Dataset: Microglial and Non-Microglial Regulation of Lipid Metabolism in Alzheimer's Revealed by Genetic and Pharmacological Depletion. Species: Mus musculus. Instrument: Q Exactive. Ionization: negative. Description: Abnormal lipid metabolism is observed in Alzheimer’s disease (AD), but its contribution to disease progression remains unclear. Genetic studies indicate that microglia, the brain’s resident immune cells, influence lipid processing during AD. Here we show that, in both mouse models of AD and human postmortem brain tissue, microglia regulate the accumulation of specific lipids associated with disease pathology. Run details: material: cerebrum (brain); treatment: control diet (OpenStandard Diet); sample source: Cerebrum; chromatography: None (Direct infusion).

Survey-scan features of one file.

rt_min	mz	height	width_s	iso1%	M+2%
1.67	860.938	1.0e5	3	-	-
1.67	816.529	9.9e4	3	-	-
1.67	590.949	9.9e4	3	-	-
1.67	600.510	9.8e4	3	40	35
1.67	772.525	9.7e4	4	-	-
1.67	720.515	9.7e4	3	-	-
1.67	863.562	9.6e4	3	59	-
1.67	942.923	9.5e4	4	-	-
1.67	975.918	9.5e4	3	-	-
1.67	797.530	9.5e4	3	58	-
1.67	626.948	9.3e4	3	39	-
1.67	808.928	9.3e4	3	-	-
1.67	808.511	9.2e4	3	74	-
1.67	802.557	9.0e4	3	44	-
1.67	726.499	9.0e4	3	61	-
1.67	908.921	8.8e4	3	51	-
1.67	773.530	8.6e4	3	71	45
1.67	603.321	8.6e4	3	-	-
1.67	886.603	8.5e4	3	51	-
1.67	690.942	8.5e4	3	-	-
1.67	769.499	8.5e4	3	-	-
1.67	723.494	8.3e4	3	-	-
1.67	830.531	8.1e4	3	59	-
1.67	836.574	8.1e4	3	63	-
1.67	681.471	8.1e4	3	40	40
1.67	814.558	8.1e4	3	54	-
1.67	726.541	8.0e4	3	49	-
1.67	764.521	7.9e4	3	60	-
1.67	800.541	7.8e4	3	54	-
1.67	722.450	7.8e4	3	65	58
1.67	611.093	7.8e4	3	-	-
1.67	756.379	7.6e4	3	38	-
1.67	608.283	7.4e4	4	-	-
1.67	941.918	7.4e4	4	-	-
1.67	584.949	7.3e4	3	-	-
1.67	758.930	7.2e4	4	-	-
1.67	852.572	7.1e4	4	-	-
1.67	691.942	7.1e4	3	-	-
1.67	685.487	7.1e4	4	-	-
1.67	773.490	7.1e4	3	85	-
1.67	822.576	7.0e4	3	79	-
1.67	770.526	6.8e4	3	-	-
1.67	641.945	6.6e4	3	-	-
1.67	747.477	6.5e4	4	124	-
1.67	743.438	6.5e4	3	-	-
1.67	559.294	6.5e4	3	-	-
1.67	788.972	6.4e4	3	-	-
1.67	601.320	6.3e4	3	-	-
1.67	842.587	6.3e4	3	216	-
1.67	741.940	6.1e4	3	-	-
1.67	890.929	6.0e4	3	-	-
1.67	728.009	6.0e4	2	-	-
1.67	736.438	6.0e4	3	-	-
1.67	645.432	6.0e4	3	-	-
1.67	826.431	5.9e4	3	143	-
1.67	742.536	5.9e4	3	-	-
1.67	660.446	5.7e4	3	79	-
1.67	722.511	5.7e4	4	-	-
1.67	585.325	5.6e4	3	-	-
1.67	791.936	5.6e4	4	-	-
1.67	892.530	5.6e4	3	89	-
1.67	726.437	5.6e4	2	120	-
1.67	844.559	5.5e4	3	-	-
1.67	713.492	5.5e4	2	50	-
1.67	991.913	5.5e4	4	-	-
1.67	891.921	5.5e4	3	-	-
1.67	653.461	5.5e4	3	-	-
1.67	982.862	5.5e4	5	-	-
1.67	818.529	5.3e4	4	-	-
1.67	860.590	5.2e4	3	-	-
1.67	976.420	5.1e4	3	-	-
1.67	736.390	5.1e4	2	-	-
1.67	721.499	5.1e4	3	-	-
1.67	841.928	5.1e4	3	-	-
1.67	582.281	4.9e4	3	-	-
1.67	575.442	4.9e4	3	-	-
1.67	772.483	4.9e4	3	-	-
1.67	600.254	4.8e4	3	-	-
1.67	934.939	4.7e4	3	-	-
1.67	770.949	4.7e4	3	-	-
1.67	990.922	4.7e4	3	-	-
1.67	720.857	4.7e4	3	-	-
1.67	756.934	4.6e4	4	-	-
1.67	794.566	4.6e4	3	-	-
1.68	881.515	1.6e5	3	-	-
1.68	709.941	1.2e5	3	31	-
1.68	625.941	1.1e5	3	-	-
1.68	602.316	1.1e5	3	-	-
1.68	760.484	8.7e4	3	99	-
1.68	840.527	8.0e4	3	40	-
1.68	862.605	7.3e4	3	66	-
1.68	617.944	6.9e4	3	-	-
1.68	591.949	6.4e4	3	-	-
1.68	723.476	6.3e4	3	106	-
1.68	796.510	6.2e4	4	-	-
1.68	960.933	6.1e4	3	-	-
1.68	593.448	6.1e4	3	-	-
1.68	793.435	5.6e4	3	-	-
1.68	856.927	5.4e4	3	-	-
1.68	658.379	5.2e4	3	-	-
1.68	846.525	5.0e4	4	67	-
1.69	558.953	8.0e4	3	-	-
1.69	560.452	8.0e4	3	-	-
1.69	735.476	7.9e4	3	96	-
1.69	758.531	7.7e4	4	-	-
1.79	778.511	6.5e5	7	-	-
1.79	888.620	5.5e5	6	48	21
1.79	722.450	1.5e5	20	40	28
1.79	881.515	9.6e4	7	-	-
1.79	904.615	8.8e4	6	52	-
1.79	878.600	8.0e4	7	-	-
1.79	748.523	6.2e4	20	-	-
1.79	737.492	6.1e4	6	-	-
1.79	863.562	5.8e4	6	44	33
1.79	601.406	5.7e4	23	44	-
1.79	750.497	5.4e4	7	41	-
1.79	886.604	5.1e4	6	-	-
1.79	748.484	4.6e4	6	-	-
1.80	708.435	1.2e6	20	42	28
1.80	794.544	4.3e5	24	50	29
1.80	578.272	4.2e5	23	29	30
1.80	768.528	2.2e5	24	49	36
1.80	973.780	1.4e5	18	71	-
1.80	608.283	1.4e5	21	34	44
1.80	816.528	1.1e5	24	50	-
1.80	720.516	1.0e5	24	41	53
1.80	840.528	9.7e4	17	53	29
1.80	709.368	9.5e4	14	45	33
1.80	822.575	9.0e4	19	52	-
1.80	826.513	8.7e4	6	-	-
1.80	906.631	8.4e4	6	61	21
1.80	844.559	7.6e4	17	-	-
1.80	765.565	6.8e4	20	47	-
1.80	780.515	6.7e4	9	-	-
1.80	611.093	6.1e4	24	33	30
1.80	862.605	6.0e4	6	46	-
1.80	701.510	6.0e4	6	-	-
1.80	834.619	5.5e4	24	-	-
1.80	575.442	5.3e4	12	-	-
1.80	600.510	5.1e4	8	-	-
1.80	573.375	5.0e4	15	-	-
1.80	664.346	4.9e4	20	41	-
1.80	802.513	4.7e4	24	50	-
1.80	738.501	4.6e4	16	91	-
1.81	681.471	7.9e4	9	40	-
1.81	844.640	5.5e4	22	57	-
1.81	879.603	4.7e4	6	-	-
2.17	775.932	8.6e4	30	-	-
2.22	725.935	9.4e4	27	43	-
2.22	875.925	7.8e4	23	-	-
2.22	908.921	6.0e4	27	38	-
2.23	642.943	1.4e5	30	-	-
2.23	675.938	7.9e4	28	56	-
2.23	842.930	7.4e4	30	-	-
2.23	925.922	6.5e4	22	-	-
2.23	759.937	5.7e4	29	-	-
2.24	592.946	1.3e5	30	-	-
2.24	825.929	8.5e4	28	-	-
2.24	625.941	7.1e4	27	-	-
2.28	808.928	5.6e4	29	-	-
2.29	692.940	1.2e5	23	-	-
2.29	958.917	6.8e4	29	-	-
2.29	975.918	5.2e4	27	-	-
2.30	844.559	6.3e4	32	-	-
2.30	626.948	5.5e4	29	-	-
2.35	792.934	9.2e4	27	-	-
2.36	565.437	5.1e5	64	38	31
2.38	568.437	7.3e4	46	-	-
2.38	758.930	5.0e4	30	-	-
